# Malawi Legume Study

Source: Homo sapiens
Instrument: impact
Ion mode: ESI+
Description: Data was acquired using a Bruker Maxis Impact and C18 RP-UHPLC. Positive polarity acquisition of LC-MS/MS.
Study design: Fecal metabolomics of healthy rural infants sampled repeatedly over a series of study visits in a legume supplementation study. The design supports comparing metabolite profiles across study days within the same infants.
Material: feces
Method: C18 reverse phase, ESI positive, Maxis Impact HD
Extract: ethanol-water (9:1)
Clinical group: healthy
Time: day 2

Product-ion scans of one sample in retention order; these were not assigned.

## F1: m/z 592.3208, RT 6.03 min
peakList = [
    (180.1032,36),
    (273.1599,6),
    (299.1406,18),
    (301.1549,100),
    (302.1617,18),
    (303.1704,40),
    (304.1734,10),
    (343.1668,12),
    (466.2346,16),
    (592.3262,8)
]

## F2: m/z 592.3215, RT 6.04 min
peakList = [
    (180.1026,39),
    (299.1394,17),
    (300.1443,5),
    (301.1553,100),
    (302.1596,14),
    (303.1708,35),
    (304.1776,8),
    (343.1680,13),
    (466.2343,9),
    (592.3239,9)
]

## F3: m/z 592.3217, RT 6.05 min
peakList = [
    (180.1022,40),
    (273.1587,11),
    (299.1410,19),
    (301.1564,100),
    (302.1597,27),
    (303.1710,44),
    (343.1664,15),
    (466.2373,11),
    (467.2369,6),
    (592.3270,10)
]

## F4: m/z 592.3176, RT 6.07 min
peakList = [
    (180.1029,42),
    (273.1604,7),
    (299.1390,13),
    (301.1557,100),
    (302.1587,24),
    (303.1704,35),
    (304.1769,7),
    (343.1642,20),
    (466.2476,9),
    (592.3209,11)
]

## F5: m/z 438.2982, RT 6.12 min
peakList = [
    (266.2887,55),
    (267.2896,12),
    (275.1557,100),
    (293.1625,31),
    (338.2585,11),
    (418.3808,14),
    (419.1949,13),
    (436.2472,12),
    (436.4009,16),
    (438.3011,61)
]

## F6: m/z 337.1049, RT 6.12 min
peakList = [
    (219.0985,5),
    (273.1147,5),
    (275.1544,13),
    (289.1501,8),
    (289.1728,7),
    (291.1257,5),
    (301.1588,6),
    (309.1383,10),
    (314.1459,12),
    (337.1071,100)
]

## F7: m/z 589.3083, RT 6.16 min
peakList = [
    (180.1032,37),
    (273.1608,6),
    (299.1398,46),
    (300.1432,8),
    (301.1563,100),
    (302.1538,9),
    (303.1736,33),
    (343.1644,16),
    (464.2229,6),
    (466.2383,13)
]

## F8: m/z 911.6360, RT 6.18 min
peakList = [
    (141.0756,10),
    (149.1381,11),
    (215.0180,12),
    (300.1446,9),
    (437.2111,10),
    (440.1329,10),
    (731.0164,9),
    (802.7548,9),
    (827.9807,10),
    (911.6371,100)
]

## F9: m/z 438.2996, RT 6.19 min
peakList = [
    (266.2851,40),
    (267.2882,6),
    (284.2966,7),
    (285.2981,4),
    (317.0159,3),
    (327.2746,4),
    (386.0136,4),
    (413.2350,4),
    (420.2903,7),
    (438.3011,100)
]

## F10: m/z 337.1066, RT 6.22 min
peakList = [
    (91.0499,11),
    (120.0811,17),
    (154.0675,8),
    (176.0414,12),
    (180.1014,16),
    (214.8192,10),
    (241.9891,7),
    (259.2439,8),
    (316.1366,9),
    (337.1027,100)
]

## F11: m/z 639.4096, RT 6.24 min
peakList = [
    (127.0362,8),
    (172.9516,9),
    (209.1195,8),
    (229.1053,7),
    (300.8952,9),
    (301.1505,8),
    (469.0055,8),
    (506.5573,8),
    (581.2095,8),
    (639.4091,100)
]

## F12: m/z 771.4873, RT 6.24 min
peakList = [
    (156.0900,5),
    (263.7258,4),
    (279.2575,4),
    (339.2247,4),
    (364.2449,4),
    (480.2419,4),
    (520.8577,4),
    (552.1415,5),
    (563.8024,5),
    (771.4854,100)
]

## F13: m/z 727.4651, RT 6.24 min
peakList = [
    (167.0063,4),
    (285.8741,4),
    (415.0381,4),
    (621.7405,4),
    (641.3525,5),
    (642.3705,4),
    (674.8347,4),
    (684.2551,6),
    (695.5746,7),
    (727.4633,100)
]

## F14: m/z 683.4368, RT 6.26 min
peakList = [
    (122.0850,2),
    (209.9453,2),
    (314.0707,2),
    (449.1472,2),
    (518.0490,2),
    (597.3253,3),
    (598.3459,2),
    (611.3439,2),
    (613.7802,2),
    (683.4332,100)
]

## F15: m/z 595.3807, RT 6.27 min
peakList = [
    (180.0930,5),
    (181.1030,4),
    (243.1246,4),
    (301.1562,10),
    (302.1607,12),
    (303.1675,9),
    (344.1644,5),
    (468.2685,4),
    (592.3228,6),
    (595.3819,100)
]

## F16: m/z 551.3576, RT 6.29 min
peakList = [
    (199.0888,2),
    (200.1044,3),
    (287.1355,2),
    (345.2315,2),
    (357.2423,2),
    (427.2635,2),
    (445.5106,2),
    (465.2463,2),
    (548.4149,2),
    (551.3549,100)
]

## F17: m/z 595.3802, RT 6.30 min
peakList = [
    (180.1032,15),
    (301.1569,17),
    (302.1550,10),
    (303.1681,14),
    (304.1720,5),
    (343.1457,5),
    (467.2320,5),
    (468.2481,4),
    (592.3197,19),
    (595.3816,100)
]

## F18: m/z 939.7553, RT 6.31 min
peakList = [
    (321.2119,10),
    (339.2224,43),
    (340.2252,10),
    (345.2400,15),
    (357.2324,47),
    (358.2362,10),
    (375.2437,22),
    (639.4893,100),
    (640.4915,42),
    (641.4929,10)
]

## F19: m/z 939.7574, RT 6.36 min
peakList = [
    (321.2111,8),
    (339.2224,40),
    (340.2249,7),
    (345.2391,14),
    (357.2330,45),
    (358.2368,9),
    (375.2430,21),
    (639.4895,100),
    (640.4926,37),
    (641.4939,9)
]

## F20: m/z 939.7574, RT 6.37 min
peakList = [
    (321.2108,6),
    (339.2221,29),
    (340.2257,5),
    (345.2395,11),
    (357.2325,33),
    (358.2351,6),
    (375.2433,16),
    (639.4888,100),
    (640.4920,41),
    (641.4946,7)
]

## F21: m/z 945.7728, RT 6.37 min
peakList = [
    (339.2220,8),
    (345.2390,100),
    (346.2424,20),
    (357.2337,5),
    (639.4916,4),
    (640.4905,11),
    (641.4962,12),
    (643.4825,5),
    (645.5057,22),
    (646.5089,9)
]

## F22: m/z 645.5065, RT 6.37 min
peakList = [
    (343.2160,5),
    (345.2398,100),
    (346.2427,24),
    (346.2737,20),
    (347.2495,5),
    (347.2762,5),
    (361.2278,4),
    (643.4956,5)
]

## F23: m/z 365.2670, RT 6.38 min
peakList = [
    (118.0907,6),
    (121.0985,10),
    (136.0246,5),
    (161.0806,6),
    (190.1492,6),
    (323.2537,7),
    (344.7508,7),
    (346.3394,6),
    (363.3382,14),
    (365.2700,100)
]

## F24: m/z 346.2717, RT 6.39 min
peakList = [
    (77.0034,7),
    (123.0793,9),
    (137.0916,7),
    (163.1472,7),
    (179.1443,10),
    (201.1256,8),
    (297.1581,9),
    (326.2595,6),
    (327.2101,6),
    (346.2754,100)
]

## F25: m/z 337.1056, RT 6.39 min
peakList = [
    (149.1092,2),
    (153.1211,3),
    (166.0838,2),
    (217.0735,3),
    (235.0358,2),
    (273.1230,3),
    (321.2128,3),
    (335.2300,6),
    (335.2708,5),
    (337.1065,100)
]

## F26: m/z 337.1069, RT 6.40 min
peakList = [
    (85.0970,2),
    (109.1112,3),
    (119.0418,3),
    (131.0461,2),
    (174.1015,2),
    (180.0997,3),
    (184.1161,3),
    (295.1180,3),
    (313.2049,3),
    (337.1046,100)
]

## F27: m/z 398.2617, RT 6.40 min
peakList = [
    (85.0267,35),
    (337.1813,52),
    (339.2189,69),
    (340.2228,36),
    (355.1913,100),
    (356.2000,30),
    (357.2397,35),
    (359.2651,31),
    (375.2439,48),
    (398.2599,25)
]

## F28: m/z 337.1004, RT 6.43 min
peakList = [
    (164.0370,52),
    (179.0813,55),
    (180.0993,68),
    (227.1250,45),
    (247.2423,55),
    (248.9237,90),
    (265.1548,57),
    (289.1579,100),
    (297.0912,57),
    (321.2167,85)
]

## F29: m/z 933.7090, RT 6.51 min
peakList = [
    (337.2071,11),
    (343.2230,30),
    (355.2172,49),
    (356.2202,10),
    (373.2279,35),
    (374.2310,9),
    (635.4573,100),
    (636.4614,38),
    (637.4633,10)
]

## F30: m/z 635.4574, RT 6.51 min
peakList = [
    (337.1079,24),
    (337.2059,16),
    (338.1104,6),
    (355.2160,100),
    (356.2199,23),
    (357.2265,6),
    (373.2264,76),
    (374.2315,22),
    (635.4567,75)
]

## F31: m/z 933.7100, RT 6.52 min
peakList = [
    (337.2060,7),
    (343.2220,13),
    (355.2178,51),
    (356.2213,10),
    (373.2278,43),
    (374.2318,7),
    (635.3940,6),
    (635.4587,100),
    (636.4630,37),
    (637.4679,10)
]

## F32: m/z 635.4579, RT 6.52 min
peakList = [
    (321.2422,12),
    (337.1039,8),
    (337.2059,19),
    (338.1124,6),
    (355.2169,100),
    (356.2207,19),
    (357.2303,4),
    (373.2271,77),
    (374.2338,22),
    (635.4588,79)
]

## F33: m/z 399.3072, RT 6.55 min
peakList = [
    (128.9668,10),
    (159.8334,10),
    (268.0252,9),
    (281.1777,9),
    (291.0132,9),
    (336.3239,9),
    (339.1087,9),
    (343.2154,11),
    (357.2188,11),
    (399.3107,100)
]

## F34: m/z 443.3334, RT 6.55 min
peakList = [
    (155.0127,12),
    (162.0560,11),
    (165.0941,15),
    (182.0831,14),
    (203.1787,10),
    (272.2098,14),
    (346.8481,10),
    (441.1789,12),
    (441.3694,15),
    (443.3380,100)
]

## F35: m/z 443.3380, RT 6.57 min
peakList = [
    (164.0199,15),
    (165.0889,31),
    (183.0837,10),
    (190.9657,11),
    (191.1819,15),
    (319.9583,11),
    (388.6703,10),
    (420.8300,15),
    (441.2759,13),
    (443.3315,100)
]

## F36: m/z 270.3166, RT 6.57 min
peakList = [
    (77.0041,7),
    (97.0670,7),
    (99.1176,9),
    (101.9477,7),
    (111.1183,14),
    (139.1501,8),
    (172.0146,9),
    (253.0782,7),
    (259.1257,7),
    (270.3181,100)
]

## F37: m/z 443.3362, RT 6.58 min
peakList = [
    (136.0784,10),
    (155.0184,8),
    (165.0963,11),
    (219.1819,9),
    (298.1936,9),
    (374.2317,9),
    (429.2242,7),
    (441.2200,9),
    (441.2644,8),
    (443.3396,100)
]

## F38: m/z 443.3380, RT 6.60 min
peakList = [
    (111.0825,6),
    (156.0757,6),
    (163.1658,6),
    (165.0924,6),
    (166.0856,7),
    (229.2005,6),
    (271.1985,6),
    (317.2073,16),
    (441.3808,15),
    (443.3325,100)
]

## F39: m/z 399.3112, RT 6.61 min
peakList = [
    (85.0320,10),
    (134.0676,4),
    (215.0926,5),
    (281.1730,5),
    (310.2889,5),
    (317.2075,15),
    (339.2452,6),
    (357.2475,7),
    (375.2546,5),
    (399.3094,100)
]

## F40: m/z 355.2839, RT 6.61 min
peakList = [
    (76.0275,13),
    (99.0626,9),
    (151.1536,12),
    (162.0379,11),
    (229.0955,9),
    (295.2734,13),
    (317.1567,9),
    (333.1840,10),
    (336.2368,11),
    (355.2811,100)
]

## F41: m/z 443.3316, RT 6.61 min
peakList = [
    (119.0508,6),
    (156.0788,5),
    (165.0414,5),
    (252.0567,6),
    (300.1858,8),
    (304.1203,6),
    (317.1993,12),
    (326.8170,6),
    (368.1909,6),
    (443.3360,100)
]

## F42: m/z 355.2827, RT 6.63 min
peakList = [
    (77.0047,7),
    (120.0650,5),
    (162.1298,7),
    (189.1601,6),
    (225.1267,9),
    (265.0771,6),
    (289.1020,6),
    (296.2956,6),
    (353.2802,10),
    (355.2847,100)
]

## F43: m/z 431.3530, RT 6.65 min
peakList = [
    (151.0752,100),
    (152.0814,32),
    (153.0877,11),
    (210.9697,10),
    (221.1273,17),
    (231.1393,12),
    (325.0229,10),
    (338.3005,10),
    (361.2751,10),
    (431.3558,94)
]

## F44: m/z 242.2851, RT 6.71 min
peakList = [
    (83.0883,9),
    (85.1046,6),
    (109.0803,13),
    (160.0453,9),
    (182.7874,10),
    (190.9993,6),
    (199.0509,7),
    (231.1153,10),
    (242.2888,100)
]

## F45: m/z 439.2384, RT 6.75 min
peakList = [
    (226.9438,8),
    (266.2852,8),
    (319.1942,11),
    (337.1646,8),
    (337.2061,100),
    (338.2137,24),
    (355.2174,12),
    (393.2311,36),
    (394.2380,13),
    (439.2368,13)
]

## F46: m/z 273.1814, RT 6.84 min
peakList = [
    (123.1160,7),
    (174.1026,9),
    (175.1448,6),
    (212.0354,5),
    (213.2113,7),
    (230.2242,16),
    (249.2339,6),
    (253.2413,8),
    (270.1924,8),
    (273.1840,100)
]

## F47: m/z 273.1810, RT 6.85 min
peakList = [
    (95.0807,7),
    (98.0680,7),
    (109.0992,6),
    (111.0790,10),
    (135.1141,8),
    (189.0885,7),
    (190.9616,6),
    (248.2296,7),
    (271.3153,7),
    (273.1812,100)
]

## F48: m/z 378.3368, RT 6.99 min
peakList = [
    (106.0687,7),
    (118.0841,7),
    (201.0132,6),
    (293.0023,6),
    (311.1922,25),
    (312.2023,8),
    (329.1985,23),
    (330.2050,6),
    (359.3359,7),
    (378.3364,100)
]

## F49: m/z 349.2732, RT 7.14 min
peakList = [
    (80.9382,3),
    (82.9437,2),
    (197.0099,3),
    (285.0975,3),
    (331.1966,3),
    (339.2192,2),
    (346.2857,4),
    (349.2706,100)
]

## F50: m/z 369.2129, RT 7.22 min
peakList = [
    (83.0835,12),
    (129.0688,12),
    (147.1155,9),
    (161.1362,11),
    (223.1725,11),
    (243.1899,14),
    (245.0844,18),
    (296.1313,18),
    (350.2693,12),
    (369.2111,100)
]

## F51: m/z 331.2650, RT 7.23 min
peakList = [
    (81.0688,17),
    (109.1028,20),
    (119.0807,16),
    (135.1165,24),
    (149.1333,19),
    (175.1517,22),
    (181.1226,16),
    (189.1700,18),
    (251.2024,15),
    (331.2662,100)
]

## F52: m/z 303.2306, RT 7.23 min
peakList = [
    (144.1006,7),
    (162.9426,5),
    (180.1030,9),
    (184.9830,8),
    (239.1009,8),
    (245.1137,6),
    (281.1386,5),
    (298.3465,7),
    (300.1616,7),
    (303.2330,100)
]

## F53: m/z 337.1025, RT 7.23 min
peakList = [
    (118.9343,5),
    (135.1181,4),
    (146.9996,4),
    (180.9765,5),
    (189.0065,4),
    (203.0220,11),
    (214.0415,4),
    (251.0278,5),
    (335.3414,5),
    (337.1051,100)
]

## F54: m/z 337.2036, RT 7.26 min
peakList = [
    (141.9765,46),
    (155.0012,38),
    (172.9909,60),
    (174.9926,33),
    (189.0059,47),
    (192.0894,37),
    (209.0128,40),
    (267.0874,47),
    (335.1896,51),
    (337.2054,100)
]

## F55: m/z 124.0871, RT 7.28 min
peakList = [
    (108.0430,5),
    (124.0872,100)
]

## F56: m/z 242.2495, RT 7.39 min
peakList = [
    (85.1025,4),
    (94.0793,4),
    (98.1076,5),
    (169.1247,8),
    (173.0503,5),
    (242.2490,100)
]

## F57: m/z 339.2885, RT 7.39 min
peakList = [
    (131.0018,6),
    (277.1398,6),
    (278.2150,7),
    (318.9258,11),
    (337.0056,10),
    (337.0355,7),
    (337.1049,100),
    (337.1524,10),
    (337.2765,9),
    (339.2918,58)
]

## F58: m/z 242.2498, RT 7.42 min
peakList = [
    (84.0684,4),
    (97.0913,4),
    (109.1018,4),
    (111.1177,4),
    (199.1372,3),
    (224.2382,3),
    (226.9415,5),
    (242.2493,100)
]

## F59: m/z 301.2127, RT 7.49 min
peakList = [
    (76.0373,6),
    (97.0669,6),
    (127.0658,6),
    (220.2168,10),
    (257.2526,7),
    (258.2536,18),
    (259.2588,8),
    (275.2715,7),
    (276.2714,12),
    (301.2126,100)
]

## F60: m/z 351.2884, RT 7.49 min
peakList = [
    (100.9809,3),
    (121.0989,2),
    (235.1097,3),
    (245.1059,2),
    (246.1260,3),
    (302.9091,2),
    (312.1104,2),
    (349.2066,2),
    (349.2232,3),
    (351.2892,100)
]

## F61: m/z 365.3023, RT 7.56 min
peakList = [
    (121.1016,7),
    (173.0127,5),
    (245.9702,5),
    (321.2154,6),
    (323.1233,7),
    (348.1511,9),
    (358.2083,5),
    (363.1701,5),
    (363.2816,12),
    (365.3051,100)
]

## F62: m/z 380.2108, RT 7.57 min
peakList = [
    (153.0192,21),
    (170.9922,17),
    (174.9916,37),
    (189.0092,18),
    (203.0214,29),
    (339.1817,100),
    (357.1927,64),
    (358.1652,18),
    (359.1898,34),
    (361.3293,21)
]

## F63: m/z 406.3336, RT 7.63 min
peakList = [
    (151.1237,8),
    (184.0711,12),
    (207.0147,7),
    (247.1374,7),
    (339.2256,37),
    (348.0540,8),
    (360.2538,11),
    (360.3330,20),
    (404.3326,8),
    (406.3303,100)
]

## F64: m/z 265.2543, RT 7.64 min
peakList = [
    (83.0841,13),
    (93.0698,11),
    (95.0853,31),
    (109.1004,18),
    (135.1178,18),
    (149.1323,20),
    (177.1619,11),
    (247.2409,43),
    (248.2532,10),
    (265.2539,100)
]

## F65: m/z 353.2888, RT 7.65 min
peakList = [
    (75.0215,43),
    (107.0519,74),
    (147.0862,90),
    (211.0997,58),
    (251.2756,42),
    (264.9848,41),
    (331.2986,90),
    (351.1857,64),
    (351.2158,51),
    (351.2824,100)
]

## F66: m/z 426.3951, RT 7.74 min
peakList = [
    (86.0962,6),
    (120.0789,7),
    (166.1211,7),
    (184.1337,39),
    (242.2853,28),
    (243.2889,6),
    (408.3860,100),
    (409.3897,20),
    (424.3397,8),
    (426.3970,58)
]

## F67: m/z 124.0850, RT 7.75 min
peakList = [
    (83.0598,7),
    (124.0867,100)
]

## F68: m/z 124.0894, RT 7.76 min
peakList = [
    (78.7829,6),
    (84.0414,4),
    (124.0857,100)
]

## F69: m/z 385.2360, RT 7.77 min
peakList = [
    (85.0832,8),
    (86.0971,10),
    (184.0634,8),
    (213.1883,8),
    (244.0922,12),
    (295.1363,11),
    (338.3419,15),
    (361.1766,9),
    (383.2577,13),
    (385.2365,100)
]

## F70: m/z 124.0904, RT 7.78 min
peakList = [
    (84.0427,3),
    (115.9641,2),
    (124.0868,100)
]

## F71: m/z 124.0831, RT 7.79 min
peakList = [
    (83.0620,4),
    (115.9624,7),
    (115.9864,4),
    (116.9703,8),
    (124.0861,100)
]

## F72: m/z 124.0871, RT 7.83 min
peakList = [
    (96.0780,3),
    (116.9703,3),
    (119.9588,3),
    (124.0883,100)
]

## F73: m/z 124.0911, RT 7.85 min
peakList = [
    (84.0418,100),
    (107.0590,35),
    (115.9624,41)
]

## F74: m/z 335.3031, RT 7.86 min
peakList = [
    (80.9448,17),
    (123.1171,42),
    (137.1338,22),
    (163.0062,17),
    (200.9506,18),
    (227.1142,18),
    (266.2250,15),
    (317.2891,25),
    (333.1343,19),
    (335.3016,100)
]

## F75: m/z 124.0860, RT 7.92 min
peakList = [
    (83.0589,6),
    (107.0588,5),
    (116.9693,3),
    (124.0874,100)
]

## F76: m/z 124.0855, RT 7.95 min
peakList = [
    (83.0577,4),
    (124.0856,100)
]

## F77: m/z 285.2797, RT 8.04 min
peakList = [
    (80.9479,10),
    (85.1008,18),
    (87.0480,11),
    (89.0595,15),
    (103.0742,12),
    (114.0963,10),
    (256.2441,17),
    (261.9016,21),
    (268.2270,10),
    (285.2826,100)
]

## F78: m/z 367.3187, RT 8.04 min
peakList = [
    (80.9468,8),
    (161.1336,7),
    (213.0852,7),
    (222.0887,6),
    (284.8132,9),
    (341.6588,9),
    (365.0662,7),
    (365.1385,17),
    (365.3066,6),
    (367.3206,100)
]

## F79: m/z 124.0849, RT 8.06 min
peakList = [
    (83.0492,3),
    (83.0604,4),
    (84.0426,4),
    (107.0589,3),
    (108.9118,3),
    (116.9702,6),
    (124.0867,100)
]

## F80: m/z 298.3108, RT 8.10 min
peakList = [
    (111.1154,8),
    (123.1177,6),
    (125.1049,7),
    (194.0601,6),
    (240.1291,6),
    (250.8380,9),
    (252.8753,18),
    (257.2521,5),
    (263.2238,7),
    (298.3121,100)
]

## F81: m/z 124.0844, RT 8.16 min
peakList = [
    (82.0620,5),
    (83.0616,10),
    (98.0864,3),
    (115.9626,3),
    (124.0864,100)
]

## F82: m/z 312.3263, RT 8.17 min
peakList = [
    (170.9649,4),
    (181.1676,7),
    (182.8756,4),
    (244.8450,4),
    (245.1541,4),
    (271.3022,5),
    (276.0342,5),
    (308.8998,4),
    (310.1231,4),
    (312.3291,100)
]

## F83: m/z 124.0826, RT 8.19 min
peakList = [
    (82.0643,86),
    (102.9572,62),
    (115.9629,90),
    (116.9706,100)
]

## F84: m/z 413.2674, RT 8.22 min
peakList = [
    (95.0846,9),
    (127.1096,8),
    (130.0860,8),
    (149.1282,7),
    (158.9581,7),
    (235.1535,10),
    (273.9973,7),
    (289.0343,7),
    (318.7432,8),
    (413.2682,100)
]

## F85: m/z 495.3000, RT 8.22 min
peakList = [
    (90.9753,6),
    (158.9615,18),
    (227.9648,7),
    (316.9119,5),
    (337.0180,5),
    (393.3034,6),
    (404.7465,6),
    (425.3076,6),
    (459.8264,8),
    (495.3024,100)
]

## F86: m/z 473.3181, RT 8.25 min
peakList = [
    (225.1069,14),
    (249.0663,52),
    (305.1298,37),
    (344.7631,9),
    (361.1923,100),
    (362.1316,10),
    (417.2591,65),
    (418.2554,18),
    (471.3572,14),
    (473.3203,65)
]

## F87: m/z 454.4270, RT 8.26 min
peakList = [
    (138.1275,29),
    (166.1218,15),
    (184.1351,37),
    (184.8900,12),
    (270.3149,44),
    (271.3203,11),
    (408.4161,13),
    (436.4172,100),
    (437.4254,23),
    (454.4325,88)
]

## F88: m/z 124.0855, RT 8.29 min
peakList = [
    (116.9719,3),
    (124.0866,100)
]

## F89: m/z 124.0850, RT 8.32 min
peakList = [
    (84.0533,1),
    (107.0595,2),
    (108.0404,1),
    (115.9588,2),
    (116.9713,1),
    (122.0830,1),
    (124.0866,100)
]

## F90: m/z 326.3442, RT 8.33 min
peakList = [
    (85.0986,7),
    (90.9773,9),
    (190.9048,6),
    (218.0471,7),
    (260.8807,8),
    (263.8863,10),
    (279.9020,11),
    (284.2995,9),
    (284.8490,7),
    (326.3437,100)
]

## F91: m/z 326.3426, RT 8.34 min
peakList = [
    (158.9667,13),
    (184.8866,13),
    (210.8867,16),
    (230.8698,13),
    (261.8979,22),
    (282.8253,13),
    (284.2998,50),
    (285.2886,13),
    (324.3254,11),
    (326.3459,100)
]

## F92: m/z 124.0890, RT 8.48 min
peakList = [
    (83.0600,4),
    (115.9642,2),
    (116.9702,1),
    (124.0869,100)
]

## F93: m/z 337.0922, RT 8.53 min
peakList = [
    (80.9505,100),
    (82.9419,44),
    (97.1016,40),
    (107.0841,38),
    (109.1019,37),
    (200.8907,57),
    (221.8717,35),
    (252.8757,35),
    (307.2886,30),
    (319.0876,38)
]

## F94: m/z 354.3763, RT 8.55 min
peakList = [
    (90.9751,13),
    (115.9633,8),
    (149.1370,18),
    (151.1121,10),
    (186.9997,7),
    (189.1291,9),
    (190.8992,7),
    (284.3044,12),
    (352.1674,11),
    (354.3755,100)
]

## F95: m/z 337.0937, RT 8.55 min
peakList = [
    (82.9450,49),
    (135.1109,67),
    (153.0122,49),
    (162.9057,100),
    (198.1886,84),
    (244.8515,60),
    (249.2533,53),
    (319.3048,79),
    (321.3194,58),
    (335.2061,77)
]

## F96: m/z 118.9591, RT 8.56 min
peakList = [
    (117.8385,6),
    (117.9622,11),
    (118.0867,100),
    (118.1220,4),
    (119.0890,15),
    (119.1237,4)
]

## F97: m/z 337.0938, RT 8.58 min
peakList = [
    (113.0705,100),
    (127.1318,69),
    (178.9189,88),
    (182.8856,75),
    (198.9190,72),
    (208.9092,69),
    (270.9768,78),
    (302.8787,91),
    (308.0084,72),
    (335.2885,75)
]

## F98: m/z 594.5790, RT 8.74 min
peakList = [
    (184.8859,16),
    (190.9020,28),
    (236.2377,26),
    (264.2708,100),
    (343.1681,39),
    (558.5585,20),
    (576.5670,82),
    (577.5691,28),
    (591.3190,21),
    (592.3127,24)
]

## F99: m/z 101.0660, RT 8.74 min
peakList = [
    (83.0620,43),
    (83.0802,40),
    (89.0013,67),
    (98.0041,100)
]

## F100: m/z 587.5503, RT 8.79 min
peakList = [
    (184.8900,10),
    (186.1269,19),
    (255.1519,10),
    (282.1955,9),
    (284.8046,9),
    (299.1345,9),
    (343.1635,28),
    (400.6908,10),
    (464.2303,12),
    (587.5513,100)
]
